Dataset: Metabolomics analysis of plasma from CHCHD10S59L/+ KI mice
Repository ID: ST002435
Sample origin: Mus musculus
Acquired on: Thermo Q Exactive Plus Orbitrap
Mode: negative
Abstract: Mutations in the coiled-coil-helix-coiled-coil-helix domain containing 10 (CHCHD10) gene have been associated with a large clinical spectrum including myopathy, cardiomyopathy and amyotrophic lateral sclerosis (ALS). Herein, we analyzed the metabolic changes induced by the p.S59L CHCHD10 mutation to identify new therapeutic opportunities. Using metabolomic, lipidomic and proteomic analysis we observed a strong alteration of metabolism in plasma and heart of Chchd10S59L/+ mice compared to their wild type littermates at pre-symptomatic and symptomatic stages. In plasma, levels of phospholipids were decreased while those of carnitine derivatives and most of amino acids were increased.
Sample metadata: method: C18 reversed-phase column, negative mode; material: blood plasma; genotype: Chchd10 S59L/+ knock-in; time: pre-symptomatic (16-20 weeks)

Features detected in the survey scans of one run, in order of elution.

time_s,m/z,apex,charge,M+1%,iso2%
673,351.266,1.7e5,-,-,-
674,329.176,2.0e5,-,-,-
674,257.176,2.2e5,-,-,-
674,190.928,4.7e5,-,-,-
675,317.197,1.9e5,-,-,-
675,117.918,7.5e5,-,-,-
675,259.192,6.2e5,1,15,-
675,145.050,5.2e5,-,-,-
675,353.198,4.8e5,1,21,-
675,372.240,4.4e5,1,21,-
675,333.169,3.5e5,1,18,-
675,241.145,3.5e5,1,18,-
675,287.150,1.7e5,-,-,-
675,351.218,5.5e5,-,-,-
675,399.203,5.1e5,1,22,-
675,118.926,3.5e5,-,-,-
675,275.006,2.7e5,-,-,-
675,488.238,2.5e5,1,31,-
675,213.149,6.7e5,-,-,-
675,211.134,5.2e5,-,-,-
675,320.187,2.0e5,-,-,-
676,393.240,2.9e5,1,29,-
676,185.118,2.9e5,-,-,-
676,114.989,1.8e5,-,-,-
677,358.261,5.1e5,1,24,-
677,354.229,4.8e5,1,17,-
677,271.192,2.3e5,-,-,-
677,209.154,1.7e5,-,-,-
677,283.153,7.4e5,1,16,-
677,253.145,4.2e5,-,-,-
677,351.141,3.1e5,-,-,-
677,289.203,3.5e5,1,22,-
677,270.172,1.9e5,-,-,-
678,256.192,9.5e5,1,17,-
678,227.129,7.2e5,1,17,-
678,426.124,3.0e5,1,22,-
678,363.218,2.7e5,-,-,-
678,443.156,2.3e5,1,24,-
678,335.223,3.5e5,1,28,-
678,199.133,2.6e5,-,-,-
678,388.271,2.6e5,1,23,-
679,237.150,2.2e5,-,-,-
679,375.104,3.0e5,1,18,-
679,154.063,2.4e5,-,-,-
679,409.271,3.4e5,1,31,-
680,228.160,8.6e5,1,15,-
681,333.208,5.2e5,1,27,-
681,118.926,3.1e5,-,-,-
681,399.134,2.6e5,-,-,-
681,405.151,8.3e5,1,22,-
681,473.139,3.3e5,1,22,-
681,374.255,3.2e5,1,30,-
682,242.140,4.0e5,1,18,-
682,367.213,3.2e5,-,-,-
682,317.187,2.8e5,-,-,-
682,235.134,2.5e5,-,-,-
682,633.114,1.9e5,-,-,-
682,447.110,1.9e5,-,-,-
682,313.202,1.9e5,-,-,-
682,609.342,8.8e5,1,38,-
682,423.134,8.7e5,1,32,-
682,393.102,7.7e5,1,36,12
682,491.122,6.8e5,1,21,-
682,351.135,6.1e5,1,20,28
682,338.167,5.3e5,-,-,-
682,565.126,4.9e5,1,22,-
682,329.153,4.8e5,1,16,34
682,677.329,4.2e5,1,29,-
682,559.109,4.0e5,1,22,-
682,419.122,2.3e5,-,-,-
682,627.097,2.2e5,-,-,-
683,309.171,9.4e5,1,20,-
683,351.218,6.0e5,1,26,-
683,433.094,2.7e5,-,-,-
683,497.139,1.1e6,1,25,4
683,259.192,8.8e5,1,16,-
683,399.203,6.3e5,1,23,-
683,114.933,5.5e5,-,-,-
683,341.197,4.2e5,1,18,-
683,207.051,4.0e5,-,-,-
683,118.926,3.3e5,-,-,-
683,376.099,3.1e5,1,32,-
683,438.099,3.1e5,1,15,-
683,377.159,1.9e5,-,-,-
683,316.156,3.2e5,-,-,-
684,323.223,4.1e5,1,27,-
684,359.208,2.0e5,-,-,-
684,179.107,1.8e5,-,-,-
685,239.165,2.7e5,-,-,-
685,344.245,4.9e5,1,21,-
685,411.287,4.6e5,1,28,-
686,327.218,5.8e5,-,-,-
686,292.154,2.4e5,-,-,-
686,281.140,2.1e5,-,-,-
686,340.213,1.8e5,-,-,-
686,664.309,5.4e5,1,32,-
686,285.165,1.9e5,1,29,-
686,662.294,4.9e5,-,-,-
686,732.296,2.4e5,1,39,-
686,279.122,1.8e5,-,-,-
687,299.187,1.0e6,1,18,-
687,211.134,7.8e5,1,14,-
687,367.174,1.7e5,-,-,-
687,117.918,6.9e5,-,-,-
687,230.986,2.6e5,-,-,-
688,331.214,2.3e5,1,27,-
688,342.229,2.3e5,1,26,-
689,117.918,7.4e5,-,-,-
689,254.906,1.0e6,1,6,95
689,401.117,4.7e5,1,18,-
689,258.900,3.7e5,-,-,-
690,333.129,1.0e6,1,16,-
690,327.113,3.7e5,-,-,-
690,118.926,3.2e5,-,-,-
690,267.161,6.0e5,1,18,-
690,284.223,2.5e5,-,-,-
690,469.105,2.3e5,-,-,-
690,395.100,2.2e5,1,26,-
690,225.149,1.8e5,-,-,-
690,347.185,4.3e5,1,22,-
691,329.197,1.0e6,1,22,-
691,270.172,2.7e5,-,-,-
691,471.312,2.2e5,-,-,-
692,277.142,6.9e5,1,15,-
692,345.130,2.1e5,1,20,-
692,394.891,2.1e5,-,-,-
692,514.285,1.8e5,1,38,-
693,295.155,2.1e5,-,-,-
693,473.253,2.0e5,-,-,-
693,405.265,5.1e5,1,29,-
694,354.229,4.0e5,1,25,-
694,399.203,1.0e6,1,25,-
694,228.160,3.0e5,-,-,-
694,187.133,7.5e5,-,-,-
694,326.234,2.7e5,-,-,-
695,475.268,1.0e6,1,23,-
695,349.202,4.9e5,1,26,-
695,333.208,3.9e5,1,23,-
695,543.256,3.5e5,1,29,-
695,309.208,2.7e5,-,-,-
695,227.165,8.7e5,1,16,5
695,117.918,6.9e5,-,-,-
695,407.281,7.5e5,1,26,6
696,303.218,2.3e5,-,-,-
696,352.250,1.8e5,-,-,-
696,201.149,4.1e5,-,-,-
696,343.249,3.9e5,-,-,-
697,229.181,7.7e5,1,19,-
697,338.196,3.1e5,-,-,-
697,393.265,1.8e5,-,-,-
697,157.086,2.4e5,-,-,-
697,117.918,7.2e5,-,-,-
697,213.149,5.8e5,1,13,-
697,387.239,2.4e5,-,-,-
698,311.187,2.0e5,-,-,-
698,283.155,1.9e5,-,-,-
698,146.960,5.5e5,-,-,-
698,370.014,1.8e5,-,-,-
698,351.179,5.0e5,1,21,-
698,290.140,3.9e5,1,23,-
699,302.026,1.1e6,1,14,-
699,383.244,2.0e5,-,-,-
699,333.136,1.8e5,-,-,-
699,419.167,1.8e5,-,-,-
699,117.918,6.9e5,-,-,-
699,327.218,6.1e5,1,21,-
699,451.271,4.8e5,1,29,-
699,511.249,3.3e5,1,31,-
699,492.355,1.7e5,1,40,-
699,311.223,5.0e5,1,23,-
700,304.023,4.3e5,1,15,-
700,245.176,1.7e5,-,-,-
700,117.918,7.3e5,-,-,-
700,329.234,4.3e5,-,-,-
700,473.328,3.4e5,1,32,-
701,307.192,2.7e5,1,25,-
701,225.149,6.4e5,1,15,-
701,353.234,8.3e5,1,19,-
701,254.176,5.1e5,1,15,-
702,421.223,2.8e5,1,22,-
702,241.145,3.9e5,-,-,-
702,273.208,6.8e5,1,17,-
703,351.218,4.0e5,1,24,-
703,316.250,8.6e5,1,20,-
703,357.208,2.1e5,1,30,-
703,225.110,1.9e5,-,-,-
703,411.239,1.9e5,-,-,-
704,257.049,9.8e5,1,9,-
704,286.052,3.7e5,1,16,-
704,554.311,3.0e5,1,32,-
704,423.057,2.1e5,-,-,-
704,355.069,2.0e5,-,-,-
704,491.044,1.8e5,-,-,-
704,118.926,2.8e5,-,-,-
704,313.203,1.9e5,-,-,-
704,421.156,4.4e5,1,20,28
704,393.265,2.6e5,1,24,-
704,403.213,1.8e5,1,27,-
704,193.086,1.8e5,-,-,-
705,499.172,3.8e5,1,25,-
